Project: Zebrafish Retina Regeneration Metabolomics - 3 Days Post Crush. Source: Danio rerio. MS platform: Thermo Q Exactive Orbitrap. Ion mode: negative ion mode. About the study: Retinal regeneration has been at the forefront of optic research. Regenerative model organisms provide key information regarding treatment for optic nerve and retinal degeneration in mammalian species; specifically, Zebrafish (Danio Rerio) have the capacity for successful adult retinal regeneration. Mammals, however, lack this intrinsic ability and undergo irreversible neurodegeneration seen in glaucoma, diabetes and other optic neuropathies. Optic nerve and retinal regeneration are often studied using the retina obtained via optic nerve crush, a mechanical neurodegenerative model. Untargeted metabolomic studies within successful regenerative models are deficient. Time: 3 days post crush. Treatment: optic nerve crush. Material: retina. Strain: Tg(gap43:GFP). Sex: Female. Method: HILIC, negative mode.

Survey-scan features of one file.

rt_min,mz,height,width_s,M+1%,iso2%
0.08,181.966,2.3e5,10,-,-
0.08,208.985,1.5e5,10,-,-
0.08,223.020,1.4e5,13,-,-
0.10,110.984,1.5e5,12,-,-
0.12,164.839,8.4e4,13,-,-
0.13,168.986,7.7e4,34,-,-
0.13,139.998,5.0e4,30,-,-
0.13,133.016,4.7e4,6,-,-
0.17,136.862,7.0e4,21,-,-
0.17,337.237,5.2e4,38,-,-
0.18,314.929,1.6e5,82,-,-
0.18,215.877,4.6e4,13,-,-
0.20,187.134,5.5e4,135,-,-
0.22,203.155,4.5e4,8,-,-
0.24,166.014,1.5e5,73,-,-
0.24,311.169,1.3e5,149,-,-
0.24,200.119,1.2e5,166,-,-
0.24,297.244,6.6e4,101,-,-
0.24,251.149,5.5e4,29,-,-
0.24,170.939,4.8e4,18,-,-
0.24,161.893,4.1e4,12,-,-
0.25,305.216,8.2e4,153,-,-
0.25,374.895,6.0e4,118,-,-
0.25,148.095,5.1e4,15,-,-
0.25,227.973,4.3e4,28,-,-
0.25,341.825,4.2e4,6,-,-
0.25,206.082,3.5e4,14,-,-
0.27,191.119,4.3e4,6,-,-
0.29,141.020,8.2e4,10,-,-
0.29,213.150,6.0e4,107,-,-
0.29,252.969,5.9e4,35,-,-
0.29,130.095,4.2e4,16,-,-
0.29,163.039,3.9e4,13,-,-
0.29,161.935,3.9e4,4,-,-
0.29,294.943,3.3e4,15,-,-
0.29,434.862,3.3e4,8,-,-
0.31,292.892,2.3e5,133,-,-
0.31,147.029,1.9e5,14,-,-
0.31,132.991,3.9e4,15,-,-
0.31,145.076,3.3e4,5,-,-
